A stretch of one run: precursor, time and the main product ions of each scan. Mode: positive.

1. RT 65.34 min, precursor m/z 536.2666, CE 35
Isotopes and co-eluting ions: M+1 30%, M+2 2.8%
x: 354.2787 ab: 92
x: 372.3078 ab: 999

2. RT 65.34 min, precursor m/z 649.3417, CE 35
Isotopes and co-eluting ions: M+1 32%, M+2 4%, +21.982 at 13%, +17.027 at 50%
x: 582.7610 ab: 127
x: 603.0572 ab: 155
x: 612.7346 ab: 199
x: 616.2332 ab: 176
x: 618.9752 ab: 145
x: 621.4169 ab: 139
x: 622.0266 ab: 223
x: 629.8453 ab: 273
x: 631.1804 ab: 999
x: 632.4875 ab: 197

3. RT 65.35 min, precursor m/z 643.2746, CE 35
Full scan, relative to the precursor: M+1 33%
x: 611.2920 ab: 999

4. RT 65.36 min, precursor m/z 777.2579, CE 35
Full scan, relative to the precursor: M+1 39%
x: 271.1169 ab: 999
x: 433.1692 ab: 63
x: 519.2028 ab: 663
x: 529.2635 ab: 49
x: 691.1623 ab: 64

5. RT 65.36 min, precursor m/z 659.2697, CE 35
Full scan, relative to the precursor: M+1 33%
x: 583.4710 ab: 127
x: 599.4132 ab: 46
x: 627.2229 ab: 999

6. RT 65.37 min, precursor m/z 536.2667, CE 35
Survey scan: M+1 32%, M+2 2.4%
x: 354.2539 ab: 100
x: 372.2918 ab: 999

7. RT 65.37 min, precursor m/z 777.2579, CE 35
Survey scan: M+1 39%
x: 271.0946 ab: 999
x: 272.1330 ab: 315
x: 433.1806 ab: 54
x: 519.1688 ab: 640
x: 520.2032 ab: 327
x: 529.3170 ab: 64
x: 691.1929 ab: 49
x: 692.2051 ab: 54

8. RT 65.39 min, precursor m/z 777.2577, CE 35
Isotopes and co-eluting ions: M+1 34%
x: 271.0791 ab: 999
x: 433.0873 ab: 68
x: 475.0876 ab: 41
x: 519.2324 ab: 728
x: 529.3196 ab: 58
x: 691.2299 ab: 80

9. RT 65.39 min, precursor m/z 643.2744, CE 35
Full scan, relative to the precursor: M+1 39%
x: 610.6609 ab: 90
x: 611.3236 ab: 999

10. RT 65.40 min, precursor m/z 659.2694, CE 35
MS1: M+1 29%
x: 583.4312 ab: 117
x: 599.4000 ab: 45
x: 627.2557 ab: 999
x: 641.3552 ab: 51

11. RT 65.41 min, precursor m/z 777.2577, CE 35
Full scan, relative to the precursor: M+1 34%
x: 271.0819 ab: 999
x: 272.1838 ab: 177
x: 433.0927 ab: 63
x: 475.1538 ab: 40
x: 519.1517 ab: 676
x: 520.1837 ab: 240
x: 529.2523 ab: 46
x: 691.1710 ab: 61

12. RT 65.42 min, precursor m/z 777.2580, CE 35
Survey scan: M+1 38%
x: 271.0964 ab: 999
x: 433.1752 ab: 63
x: 475.2441 ab: 59
x: 519.1581 ab: 754
x: 529.3021 ab: 59
x: 691.1051 ab: 60

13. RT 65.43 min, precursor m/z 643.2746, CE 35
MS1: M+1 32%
x: 611.2822 ab: 999

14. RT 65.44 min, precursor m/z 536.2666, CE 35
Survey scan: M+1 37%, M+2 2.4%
x: 354.2855 ab: 92
x: 372.3118 ab: 999

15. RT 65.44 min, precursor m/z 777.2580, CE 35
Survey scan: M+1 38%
x: 271.0685 ab: 999
x: 272.0616 ab: 298
x: 433.1384 ab: 67
x: 475.0925 ab: 45
x: 519.1737 ab: 635
x: 520.1951 ab: 364
x: 529.2031 ab: 69
x: 691.1379 ab: 53
x: 692.0978 ab: 42

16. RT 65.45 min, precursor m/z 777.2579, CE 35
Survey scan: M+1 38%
x: 271.0909 ab: 999
x: 433.1122 ab: 60
x: 519.1530 ab: 739
x: 529.3275 ab: 44
x: 691.2427 ab: 72

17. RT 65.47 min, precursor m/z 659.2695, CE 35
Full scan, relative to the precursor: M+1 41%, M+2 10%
x: 583.3953 ab: 120
x: 599.4617 ab: 42
x: 627.2377 ab: 999
x: 641.2967 ab: 44

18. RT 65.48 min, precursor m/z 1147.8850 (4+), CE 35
x: 770.3915 ab: 176
x: 876.4968 ab: 500
x: 912.0430 ab: 155
x: 926.0157 ab: 207
x: 961.5739 ab: 515
x: 1334.3173 ab: 989
x: 1370.0402 ab: 231
x: 1419.3951 ab: 999
x: 1468.9996 ab: 330
x: 1525.3738 ab: 154

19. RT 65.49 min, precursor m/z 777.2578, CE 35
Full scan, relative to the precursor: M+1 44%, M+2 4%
x: 271.1265 ab: 999
x: 433.1517 ab: 77
x: 519.2328 ab: 693
x: 529.3267 ab: 47
x: 691.2725 ab: 70

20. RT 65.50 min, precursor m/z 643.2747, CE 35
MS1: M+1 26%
x: 611.2917 ab: 999

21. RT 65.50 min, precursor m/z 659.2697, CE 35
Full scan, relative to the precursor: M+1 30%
x: 583.3961 ab: 159
x: 627.2421 ab: 999
x: 641.3503 ab: 49

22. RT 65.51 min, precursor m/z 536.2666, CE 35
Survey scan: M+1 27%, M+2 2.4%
x: 354.2115 ab: 82
x: 372.2972 ab: 999

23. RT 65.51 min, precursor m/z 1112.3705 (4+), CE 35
x: 591.8077 ab: 55
x: 648.7523 ab: 46
x: 705.1567 ab: 182
x: 1012.8684 ab: 178
x: 1050.6274 ab: 58
x: 1364.1338 ab: 118
x: 1409.1283 ab: 79
x: 1518.8641 ab: 999

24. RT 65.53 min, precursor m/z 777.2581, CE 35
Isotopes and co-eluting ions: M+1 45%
x: 271.0463 ab: 999
x: 433.1855 ab: 77
x: 475.1371 ab: 50
x: 519.1612 ab: 738
x: 529.2068 ab: 61
x: 691.2194 ab: 70

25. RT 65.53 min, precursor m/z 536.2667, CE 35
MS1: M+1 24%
x: 354.2491 ab: 96
x: 372.2940 ab: 999

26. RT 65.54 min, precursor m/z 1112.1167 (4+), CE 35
x: 648.3284 ab: 114
x: 705.0321 ab: 283
x: 736.8961 ab: 57
x: 1012.5662 ab: 289
x: 1093.6959 ab: 72
x: 1296.0992 ab: 55
x: 1364.0959 ab: 146
x: 1408.7501 ab: 93
x: 1518.4387 ab: 999
x: 1519.1573 ab: 112

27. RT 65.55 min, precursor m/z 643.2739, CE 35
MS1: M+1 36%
x: 611.2811 ab: 999

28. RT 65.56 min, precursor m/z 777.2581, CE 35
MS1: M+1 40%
x: 271.0767 ab: 999
x: 433.0611 ab: 46
x: 519.1183 ab: 829
x: 691.3224 ab: 75

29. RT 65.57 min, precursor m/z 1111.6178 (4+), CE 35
x: 454.1913 ab: 66
x: 639.9624 ab: 72
x: 684.6704 ab: 62
x: 705.1785 ab: 129
x: 809.6382 ab: 63
x: 1059.9142 ab: 81
x: 1069.8069 ab: 82
x: 1408.8882 ab: 107
x: 1518.5349 ab: 999
x: 1575.0350 ab: 153

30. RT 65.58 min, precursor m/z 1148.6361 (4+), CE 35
x: 827.0503 ab: 121
x: 876.6681 ab: 298
x: 926.0553 ab: 236
x: 961.6777 ab: 325
x: 1334.6422 ab: 999
x: 1370.1719 ab: 438
x: 1419.2968 ab: 196
x: 1419.9491 ab: 248
x: 1469.0110 ab: 114
x: 1525.4673 ab: 110

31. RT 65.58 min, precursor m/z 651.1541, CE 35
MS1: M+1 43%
x: 271.0622 ab: 999
x: 433.2179 ab: 45
x: 519.1944 ab: 606
x: 565.2238 ab: 47

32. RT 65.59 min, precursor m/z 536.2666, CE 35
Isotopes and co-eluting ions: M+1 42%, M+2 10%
x: 354.3037 ab: 74
x: 372.2624 ab: 999

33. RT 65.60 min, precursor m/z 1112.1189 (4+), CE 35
x: 647.3517 ab: 120
x: 648.6003 ab: 117
x: 704.9059 ab: 164
x: 803.0748 ab: 55
x: 859.5961 ab: 53
x: 1012.4911 ab: 112
x: 1364.0271 ab: 215
x: 1408.9930 ab: 125
x: 1518.5934 ab: 999
x: 1575.0800 ab: 85

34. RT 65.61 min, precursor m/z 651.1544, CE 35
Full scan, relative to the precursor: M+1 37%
x: 271.0746 ab: 999
x: 433.1963 ab: 41
x: 519.2256 ab: 612
x: 565.1842 ab: 58

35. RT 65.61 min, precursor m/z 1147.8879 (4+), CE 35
x: 770.5062 ab: 374
x: 827.1495 ab: 518
x: 876.4843 ab: 409
x: 925.8668 ab: 326
x: 961.6569 ab: 473
x: 1334.4542 ab: 999
x: 1369.9374 ab: 564
x: 1419.4708 ab: 790
x: 1468.9231 ab: 678
x: 1525.4895 ab: 256

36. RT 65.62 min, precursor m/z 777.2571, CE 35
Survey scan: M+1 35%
x: 271.0568 ab: 999
x: 433.1972 ab: 67
x: 519.0729 ab: 658
x: 529.4030 ab: 46
x: 691.2881 ab: 77

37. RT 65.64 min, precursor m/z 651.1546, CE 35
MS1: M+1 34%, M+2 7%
x: 271.1454 ab: 999
x: 433.1712 ab: 45
x: 519.1772 ab: 546
x: 565.2302 ab: 50

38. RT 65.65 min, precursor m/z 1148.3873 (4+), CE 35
x: 806.1343 ab: 165
x: 869.7429 ab: 163
x: 876.5958 ab: 767
x: 890.3499 ab: 164
x: 926.0264 ab: 205
x: 961.6239 ab: 356
x: 1334.4651 ab: 999
x: 1369.7235 ab: 736
x: 1419.4919 ab: 615
x: 1468.9880 ab: 473

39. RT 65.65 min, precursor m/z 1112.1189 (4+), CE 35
x: 648.3156 ab: 151
x: 704.9246 ab: 592
x: 1012.6389 ab: 257
x: 1052.3447 ab: 86
x: 1093.7401 ab: 104
x: 1198.9055 ab: 63
x: 1363.9381 ab: 339
x: 1403.3956 ab: 142
x: 1408.7416 ab: 214
x: 1518.3949 ab: 999

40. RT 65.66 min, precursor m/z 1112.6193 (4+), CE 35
x: 648.4494 ab: 66
x: 704.8831 ab: 161
x: 705.5071 ab: 85
x: 1013.1011 ab: 202
x: 1050.9246 ab: 59
x: 1364.3824 ab: 103
x: 1409.0513 ab: 73
x: 1518.9327 ab: 999
x: 1519.5992 ab: 323
x: 1632.1229 ab: 51

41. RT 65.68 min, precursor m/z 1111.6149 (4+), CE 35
x: 626.0864 ab: 70
x: 705.0485 ab: 117
x: 859.7201 ab: 70
x: 1050.3579 ab: 132
x: 1067.5637 ab: 65
x: 1093.6102 ab: 82
x: 1363.7484 ab: 94
x: 1408.8566 ab: 102
x: 1518.4746 ab: 999
x: 1575.0275 ab: 80

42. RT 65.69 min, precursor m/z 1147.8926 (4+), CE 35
x: 770.3355 ab: 129
x: 826.9089 ab: 141
x: 926.0420 ab: 373
x: 961.5684 ab: 192
x: 1052.5648 ab: 117
x: 1334.3807 ab: 999
x: 1369.8104 ab: 342
x: 1419.4911 ab: 422
x: 1468.8768 ab: 168
x: 1525.3204 ab: 182

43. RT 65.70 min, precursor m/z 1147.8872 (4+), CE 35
x: 827.2963 ab: 232
x: 876.7842 ab: 286
x: 926.2050 ab: 259
x: 961.8770 ab: 539
x: 1334.2826 ab: 201
x: 1334.9730 ab: 999
x: 1370.5377 ab: 349
x: 1419.7712 ab: 338
x: 1420.4005 ab: 162
x: 1469.4579 ab: 219

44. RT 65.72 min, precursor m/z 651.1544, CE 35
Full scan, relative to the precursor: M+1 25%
x: 271.0966 ab: 999
x: 433.1224 ab: 49
x: 519.1983 ab: 624
x: 565.2109 ab: 59

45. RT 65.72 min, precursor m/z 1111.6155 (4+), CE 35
x: 704.9950 ab: 211
x: 859.7932 ab: 88
x: 1012.9685 ab: 56
x: 1050.6176 ab: 55
x: 1069.7192 ab: 53
x: 1363.9147 ab: 113
x: 1409.0830 ab: 95
x: 1413.4060 ab: 121
x: 1518.4454 ab: 999
x: 1519.4215 ab: 55

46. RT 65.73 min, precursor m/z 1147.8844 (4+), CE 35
x: 770.4606 ab: 186
x: 876.5673 ab: 328
x: 926.1011 ab: 200
x: 932.7842 ab: 249
x: 961.3978 ab: 263
x: 979.7319 ab: 189
x: 1334.4207 ab: 999
x: 1369.9730 ab: 577
x: 1419.4156 ab: 581
x: 1469.1178 ab: 301

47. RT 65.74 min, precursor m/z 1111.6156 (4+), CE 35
x: 592.0153 ab: 95
x: 648.5062 ab: 188
x: 705.0572 ab: 352
x: 859.9230 ab: 125
x: 1013.0146 ab: 289
x: 1364.5199 ab: 169
x: 1408.8065 ab: 108
x: 1409.8397 ab: 97
x: 1518.8055 ab: 999
x: 1519.4814 ab: 515

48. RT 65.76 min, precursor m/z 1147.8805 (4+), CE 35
x: 714.2243 ab: 147
x: 826.9279 ab: 398
x: 876.5945 ab: 322
x: 905.2542 ab: 131
x: 926.0936 ab: 153
x: 961.6036 ab: 162
x: 1334.3986 ab: 999
x: 1369.9030 ab: 426
x: 1419.3743 ab: 417
x: 1469.0265 ab: 242

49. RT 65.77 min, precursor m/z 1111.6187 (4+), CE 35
x: 647.8505 ab: 61
x: 648.5138 ab: 117
x: 687.5410 ab: 57
x: 704.8253 ab: 207
x: 753.6362 ab: 52
x: 1012.6893 ab: 128
x: 1364.0480 ab: 65
x: 1408.9867 ab: 61
x: 1413.4498 ab: 55
x: 1518.5616 ab: 999

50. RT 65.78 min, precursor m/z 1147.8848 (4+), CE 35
x: 876.5289 ab: 205
x: 877.1755 ab: 238
x: 926.2239 ab: 316
x: 961.7318 ab: 742
x: 1334.3080 ab: 544
x: 1335.1266 ab: 999
x: 1370.2794 ab: 633
x: 1419.5591 ab: 368
x: 1420.3156 ab: 317
x: 1469.2391 ab: 318

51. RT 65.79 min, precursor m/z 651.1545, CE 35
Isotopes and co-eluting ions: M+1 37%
x: 271.1191 ab: 999
x: 433.1056 ab: 49
x: 519.1589 ab: 596
x: 565.2321 ab: 67

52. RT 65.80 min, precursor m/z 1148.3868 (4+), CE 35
x: 770.6303 ab: 146
x: 827.0066 ab: 162
x: 876.6272 ab: 205
x: 925.9036 ab: 276
x: 938.7228 ab: 150
x: 961.4911 ab: 180
x: 1334.3387 ab: 999
x: 1369.9872 ab: 242
x: 1419.3793 ab: 336
x: 1468.9214 ab: 336

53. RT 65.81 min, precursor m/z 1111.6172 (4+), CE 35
x: 634.6490 ab: 40
x: 648.4164 ab: 82
x: 704.9460 ab: 183
x: 1012.8811 ab: 102
x: 1093.6748 ab: 77
x: 1363.9116 ab: 151
x: 1408.8087 ab: 121
x: 1518.5758 ab: 999
x: 1519.5503 ab: 50
x: 1574.9012 ab: 70

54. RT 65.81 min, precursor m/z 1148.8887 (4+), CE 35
x: 827.2360 ab: 176
x: 876.6714 ab: 306
x: 926.1412 ab: 322
x: 961.6691 ab: 495
x: 1334.3365 ab: 430
x: 1335.0306 ab: 999
x: 1370.2213 ab: 353
x: 1420.1508 ab: 365
x: 1469.1713 ab: 140
x: 1525.4542 ab: 129

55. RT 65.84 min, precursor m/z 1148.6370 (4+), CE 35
x: 820.1682 ab: 164
x: 827.1577 ab: 117
x: 876.5768 ab: 189
x: 925.9351 ab: 179
x: 961.5957 ab: 328
x: 1334.6284 ab: 999
x: 1370.0175 ab: 216
x: 1419.7687 ab: 460
x: 1469.1266 ab: 194
x: 1525.4769 ab: 98

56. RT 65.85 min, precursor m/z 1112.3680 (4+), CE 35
x: 648.3618 ab: 105
x: 648.9930 ab: 52
x: 704.8596 ab: 99
x: 705.5323 ab: 86
x: 1012.8492 ab: 121
x: 1364.2795 ab: 139
x: 1408.7690 ab: 104
x: 1518.7272 ab: 999
x: 1575.0770 ab: 41

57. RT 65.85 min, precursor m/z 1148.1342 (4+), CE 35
x: 743.2045 ab: 466
x: 767.4415 ab: 408
x: 986.6047 ab: 424
x: 1015.2185 ab: 924
x: 1031.4534 ab: 292
x: 1059.7532 ab: 640
x: 1089.5447 ab: 435
x: 1110.6763 ab: 442
x: 1119.6146 ab: 999
x: 1130.0225 ab: 380

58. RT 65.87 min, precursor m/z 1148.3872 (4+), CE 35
x: 827.1515 ab: 201
x: 876.5129 ab: 231
x: 926.2123 ab: 166
x: 938.6936 ab: 118
x: 961.5496 ab: 420
x: 1334.4366 ab: 999
x: 1369.8563 ab: 449
x: 1373.0164 ab: 158
x: 1419.4594 ab: 202
x: 1468.9906 ab: 316

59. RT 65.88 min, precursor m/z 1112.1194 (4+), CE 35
x: 648.8265 ab: 77
x: 705.1113 ab: 159
x: 737.1584 ab: 71
x: 781.6125 ab: 60
x: 1012.6062 ab: 91
x: 1050.4038 ab: 65
x: 1363.7563 ab: 107
x: 1409.0643 ab: 59
x: 1518.4845 ab: 999
x: 1519.5215 ab: 124

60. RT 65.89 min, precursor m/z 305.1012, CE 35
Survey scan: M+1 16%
x: 203.0049 ab: 999

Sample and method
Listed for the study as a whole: Petroselinum crispum, blank sample
Acquired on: LTQ-FT (Thermo Fisher Scientific)
This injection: treatment: cultivation shelf grown; organism: Petroselinum crispum; cultivar: Paramount; tissue: shoot
Project: LC-MS analysis of parsley
